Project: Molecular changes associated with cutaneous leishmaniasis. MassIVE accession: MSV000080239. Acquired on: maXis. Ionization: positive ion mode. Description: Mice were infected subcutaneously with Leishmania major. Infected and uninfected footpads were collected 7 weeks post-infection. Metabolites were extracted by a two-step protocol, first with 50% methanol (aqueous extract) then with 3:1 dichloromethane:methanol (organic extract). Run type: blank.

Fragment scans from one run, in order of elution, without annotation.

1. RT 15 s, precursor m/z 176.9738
strong (>30%): 84.960 90.952 118.091
medium (5-30%): 77.041 84.085 84.116 91.059 91.951 95.011 113.109 119.051 119.091 120.983 139.122 143.123 151.050 157.043 165.041

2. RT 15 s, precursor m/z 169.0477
strong (>30%): 84.962 95.061
medium (5-30%): 82.928 84.083 85.965 86.968 102.974 105.970 107.054 108.106 109.081 111.097 116.969 123.096 139.130 143.117 157.046 157.942

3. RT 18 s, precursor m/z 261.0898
strong (>30%): 261.092
medium (5-30%): 86.067 88.044 91.057 100.078 102.978 126.982 128.076 145.955 156.090 157.134 157.957 195.001 197.010 205.008 206.041 244.104 258.066

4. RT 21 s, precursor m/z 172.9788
strong (>30%): 84.962 90.906 146.964 149.944
medium (5-30%): 81.074 83.090 85.948 113.964 114.968 115.983 118.946 120.983 122.020 123.951 128.952 131.974 136.956 167.956

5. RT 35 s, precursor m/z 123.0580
strong (>30%): 80.053 123.059
medium (5-30%): 84.964 96.046 99.005 106.077

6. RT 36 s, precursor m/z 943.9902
strong (>30%): 943.995
medium (5-30%): 114.056 321.930 379.370 400.443 478.668 489.495 514.717 532.263 566.141 573.745 578.694 630.630 632.710 635.792 707.362 739.055 783.506

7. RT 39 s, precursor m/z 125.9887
strong (>30%): 84.962
medium (5-30%): 102.974 120.988

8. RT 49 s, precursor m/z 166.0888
strong (>30%): 84.962 120.084
medium (5-30%): 74.955 90.948 91.057 93.074 95.054 95.088 102.976 103.057 104.057 118.944 120.982 121.067 136.959 161.023
weak (<5%): 79.058 108.963

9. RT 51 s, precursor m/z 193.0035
strong (>30%): 107.054 123.966
medium (5-30%): 74.979 82.940 84.961 88.969 105.047 107.962 108.955 120.988 128.997 133.967 135.045 136.956 155.023 168.964 169.928 183.017

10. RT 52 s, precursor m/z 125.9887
strong (>30%): 84.961 102.972
medium (5-30%): 80.051 84.050 97.009 107.955 112.949 120.985
weak (<5%): 78.996 83.053 118.040

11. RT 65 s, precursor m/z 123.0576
strong (>30%): 123.059
medium (5-30%): 78.039 79.058 80.051 96.048

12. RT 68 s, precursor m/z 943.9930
strong (>30%): 944.001
medium (5-30%): 250.915 376.111 456.196 457.993 570.198 602.198 652.739 665.263 669.818 714.576 727.103 758.215 777.428 817.831 846.115 902.018
weak (<5%): 545.116

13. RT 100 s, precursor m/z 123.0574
strong (>30%): 80.052 96.049 123.056
medium (5-30%): 79.046
weak (<5%): 78.032

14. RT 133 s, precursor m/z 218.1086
strong (>30%): 81.037 81.069 82.078 90.950 108.916 136.928 188.941 192.117 194.944 203.118 204.920
medium (5-30%): 95.018 102.965 154.911 218.105

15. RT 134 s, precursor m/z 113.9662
strong (>30%): 90.950 108.961
medium (5-30%): 100.946

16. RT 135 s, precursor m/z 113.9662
strong (>30%): 90.951
medium (5-30%): 100.944 104.002 108.960
weak (<5%): 96.012 105.051

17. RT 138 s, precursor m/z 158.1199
strong (>30%): 81.072 95.089
medium (5-30%): 85.070 91.057 93.073 96.093 141.095
weak (<5%): 80.067 92.953 97.070 109.029

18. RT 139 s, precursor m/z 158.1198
strong (>30%): 93.072 95.089
medium (5-30%): 79.002 79.057 80.062 81.072 85.032 89.088 90.951 91.058 95.053 97.008 117.040 123.086 140.080 141.091 141.998 143.080

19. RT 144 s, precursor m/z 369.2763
strong (>30%): 133.091 154.125 182.156
medium (5-30%): 79.056 81.073 83.088 93.073 95.088 107.088 109.103 165.080 168.140 171.152 185.167 196.171 199.182 351.268 369.278

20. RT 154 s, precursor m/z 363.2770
strong (>30%): 137.012 155.021 171.017
medium (5-30%): 81.073 91.055 93.073 95.089 105.072 107.090 121.016 131.089 151.112 153.006 157.001 172.019 173.014 251.147 290.214

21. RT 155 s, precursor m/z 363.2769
strong (>30%): 155.021 171.016
medium (5-30%): 81.071 121.015 137.010 139.027 153.006 154.007 156.021 157.001 172.017 173.012 363.279
weak (<5%): 93.040 138.011

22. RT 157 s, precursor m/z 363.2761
strong (>30%): 155.021 171.016
medium (5-30%): 121.015 137.010 153.008 156.998 172.016 363.273
weak (<5%): 75.026 93.038 107.088 122.995 139.027

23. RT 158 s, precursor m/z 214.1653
strong (>30%): 79.024
medium (5-30%): 77.008 81.020 81.073 88.972 93.043 94.031 95.089 96.996 97.036 100.945 105.048 109.102 117.074 131.934 144.098 146.043 148.086

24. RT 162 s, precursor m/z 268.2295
strong (>30%): 79.058 81.073
medium (5-30%): 93.073 95.091 96.094 97.066 102.950 107.087 119.087 121.105 123.080 147.971 156.093 168.064 207.042 235.134 237.002 245.050

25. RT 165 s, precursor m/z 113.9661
strong (>30%): 90.950 108.961
medium (5-30%): 98.944 100.946 108.013
weak (<5%): 74.941 88.951

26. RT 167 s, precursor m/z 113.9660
strong (>30%): 90.950 108.961
medium (5-30%): 99.010 100.944 113.968

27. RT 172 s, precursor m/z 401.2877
strong (>30%): 399.244 401.291
medium (5-30%): 81.039 84.053 88.080 93.068 109.104 121.105 123.050 157.065 174.927 200.209 246.142 259.148 272.161 296.294 365.294 398.243

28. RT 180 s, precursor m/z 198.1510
strong (>30%): 79.058 81.074 93.072
medium (5-30%): 91.057 95.089 100.077 105.049 105.076 107.057 107.090 121.103 125.966 129.996 135.119 145.106 163.115 181.127 198.150

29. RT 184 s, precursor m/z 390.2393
strong (>30%): 81.074 83.087 95.086 105.073 222.125 306.182 390.244
medium (5-30%): 83.055 115.102 125.105 133.066 151.043 153.019 173.121 218.140 225.048 244.965 270.018

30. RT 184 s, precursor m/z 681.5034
strong (>30%): 81.021 194.117 352.249
medium (5-30%): 94.030 95.036 108.046 109.105 122.062 125.004 150.092 164.108 165.114 184.076 193.145 208.129 210.113 306.244 679.472

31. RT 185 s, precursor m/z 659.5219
strong (>30%): 79.057 81.074 93.073 95.088 109.103 155.110 173.119
medium (5-30%): 83.089 91.060 97.105 107.089 109.066 110.106 117.072 119.087 125.100 135.087 172.135

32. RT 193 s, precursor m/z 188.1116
strong (>30%): 89.966 90.951 107.976 118.969 131.977 145.992 149.986 172.009
medium (5-30%): 93.072 102.975 126.095 127.983 129.002 131.092 147.119 173.012 174.016 186.027

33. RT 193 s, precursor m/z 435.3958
strong (>30%): 154.126 171.152
medium (5-30%): 81.072 93.073 95.090 109.104 119.090 126.129 137.102 155.129 435.395
weak (<5%): 79.054 82.074 83.091

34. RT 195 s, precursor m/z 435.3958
strong (>30%): 154.126
medium (5-30%): 81.072 93.073 95.090 119.085 136.113 171.150 172.154

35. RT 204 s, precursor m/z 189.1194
strong (>30%): 89.965 127.981 145.989 149.986 186.019
medium (5-30%): 90.953 99.948 107.085 107.973 118.973 121.970 124.981 128.962 129.993 138.989 148.091 160.006 172.013

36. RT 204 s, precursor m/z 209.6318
strong (>30%): 89.966 90.950 131.975
medium (5-30%): 81.076 88.971 107.974 120.971 130.994 132.952 143.997 145.997 149.991 150.070 157.000 160.008 163.998 167.999 184.158

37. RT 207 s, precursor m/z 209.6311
strong (>30%): 81.073 89.966 90.950 107.975 108.960 116.968 131.979 145.992 149.989 160.004
medium (5-30%): 100.973 114.971 140.998 142.004 155.010 164.008 173.012 200.036

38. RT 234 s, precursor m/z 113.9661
strong (>30%): 90.950
medium (5-30%): 108.013 108.961 113.963
weak (<5%): 91.952

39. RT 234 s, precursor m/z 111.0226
strong (>30%): 87.007 96.011 97.012 106.017
medium (5-30%): 85.944 87.087 88.007 90.952 96.960 99.011 99.947 100.944 102.960 105.995 108.956

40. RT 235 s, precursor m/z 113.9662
strong (>30%): 90.951
medium (5-30%): 91.008 98.010 99.011 100.012 100.948 108.961

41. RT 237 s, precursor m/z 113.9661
strong (>30%): 90.950 100.945 108.960
medium (5-30%): 108.010
weak (<5%): 90.930

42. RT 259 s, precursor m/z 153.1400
strong (>30%): 153.141
medium (5-30%): 95.062 101.963 102.951 122.911 134.072 135.976

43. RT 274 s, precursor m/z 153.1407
strong (>30%): 153.140
medium (5-30%): 107.071 111.058 125.111 135.920 136.065

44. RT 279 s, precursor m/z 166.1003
strong (>30%): 124.090
medium (5-30%): 83.060 84.962 95.062 123.079 142.969 148.087 149.098
weak (<5%): 83.927

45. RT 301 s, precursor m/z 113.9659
strong (>30%): 90.951 108.960
medium (5-30%): 92.953 100.008 100.946 106.950 108.015

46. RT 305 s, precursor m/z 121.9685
strong (>30%): 98.953 121.966
medium (5-30%): 80.050 80.945 90.950 93.961 96.046

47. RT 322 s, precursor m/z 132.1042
strong (>30%): 86.100 121.968
medium (5-30%): 123.969 127.950

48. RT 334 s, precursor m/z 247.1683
strong (>30%): 124.088
medium (5-30%): 83.064 116.064 148.091 149.094
weak (<5%): 82.979 114.942 125.091 165.122

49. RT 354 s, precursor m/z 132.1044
strong (>30%): 121.967
medium (5-30%): 83.052 86.105 97.012 105.076 106.018 107.018 118.944

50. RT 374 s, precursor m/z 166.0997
strong (>30%): 124.089
medium (5-30%): 79.056 83.064 85.043 120.087 125.090 149.063 166.097
weak (<5%): 84.046 84.066

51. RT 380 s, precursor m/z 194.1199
strong (>30%): 107.052 135.047
medium (5-30%): 95.052 106.068 109.090 121.087 124.079 135.024 135.093 149.026

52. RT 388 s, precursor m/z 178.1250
strong (>30%): 91.056 119.051
medium (5-30%): 94.902 110.087 128.956 134.075 141.936 142.966 161.069 162.156

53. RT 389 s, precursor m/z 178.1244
strong (>30%): 91.057
medium (5-30%): 92.059 135.105 178.126
weak (<5%): 137.083

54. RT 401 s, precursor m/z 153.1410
strong (>30%): 153.143
medium (5-30%): 92.905 96.084 107.045 107.075

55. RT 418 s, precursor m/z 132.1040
strong (>30%): 86.099 121.969
medium (5-30%): 97.015 98.955 103.958 116.975

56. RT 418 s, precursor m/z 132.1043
strong (>30%): 86.100 121.968
medium (5-30%): 80.942 97.013 103.961 107.014 112.912 123.966 126.962
weak (<5%): 105.067

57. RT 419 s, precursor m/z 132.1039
strong (>30%): 121.968
medium (5-30%): 86.100 95.959 98.951 123.970 127.954 132.103

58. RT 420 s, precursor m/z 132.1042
strong (>30%): 86.099 121.969
medium (5-30%): 80.995 86.063 90.933 97.013 98.008 103.954 123.971

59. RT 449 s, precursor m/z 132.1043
strong (>30%): 121.968
medium (5-30%): 86.098 97.011 98.953 122.964 127.958
weak (<5%): 79.055 90.937 118.969

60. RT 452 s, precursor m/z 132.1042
strong (>30%): 86.099 121.966
medium (5-30%): 89.007 90.937 90.947 106.065 107.953
weak (<5%): 80.944

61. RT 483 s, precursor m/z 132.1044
strong (>30%): 86.099 121.968
medium (5-30%): 80.943 97.011 98.958 122.968 123.968

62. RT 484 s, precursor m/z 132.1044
strong (>30%): 86.099 121.969
medium (5-30%): 79.057 80.943 108.945

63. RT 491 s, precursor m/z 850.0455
strong (>30%): 807.999
medium (5-30%): 81.073 109.063 123.120 183.957 232.923 245.943 247.935 254.971 266.929 281.052 299.924 319.933 359.950 675.971 780.762 808.980 809.018

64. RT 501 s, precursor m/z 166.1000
strong (>30%): 124.089
medium (5-30%): 83.064 84.047 107.063 125.091 148.090 166.102

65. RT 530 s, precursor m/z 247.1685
strong (>30%): 124.089
medium (5-30%): 84.050 107.063 125.091 148.091 165.116 189.120 207.142 219.073 223.059

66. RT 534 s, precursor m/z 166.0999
strong (>30%): 124.089
medium (5-30%): 83.063 84.044 166.098
weak (<5%): 123.096

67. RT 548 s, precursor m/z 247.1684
strong (>30%): 124.089
medium (5-30%): 83.063 107.062 125.091 148.090

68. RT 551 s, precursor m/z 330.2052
strong (>30%): 83.063 124.089 148.090 165.115
medium (5-30%): 84.058 107.063 125.073 125.094 149.093 189.110 207.126 208.129 230.145
weak (<5%): 172.087

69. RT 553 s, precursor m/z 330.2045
strong (>30%): 83.063 107.063 124.089 148.088 165.115 207.128
medium (5-30%): 125.093 149.091 166.101 189.115 230.141 231.128
weak (<5%): 82.068 108.064

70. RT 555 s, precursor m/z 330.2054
strong (>30%): 124.088 148.089 165.116 230.142
medium (5-30%): 83.064 107.062 125.073 166.102 166.122 190.098 207.127 231.143
weak (<5%): 84.050 123.081 149.075 149.091 172.084

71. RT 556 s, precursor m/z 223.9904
strong (>30%): 84.047 124.091 132.961 155.980
medium (5-30%): 84.083 85.949 96.943 107.065 121.965 124.943 125.073 142.954 150.967 160.952 164.951 165.975 167.982 177.961

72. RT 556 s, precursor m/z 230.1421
strong (>30%): 148.090 172.093 230.144
medium (5-30%): 85.948 94.068 107.064 118.971 121.959 133.962 145.081 189.121
weak (<5%): 155.975 190.098

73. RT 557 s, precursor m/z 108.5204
strong (>30%): 96.010 106.017
medium (5-30%): 78.001 89.003 98.951 106.001

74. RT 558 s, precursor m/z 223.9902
strong (>30%): 113.966 116.975 117.982 125.074 131.979 132.960 155.980
medium (5-30%): 74.957 75.948 84.049 114.953 120.959 124.090 127.981 148.964 149.966 167.977 200.973
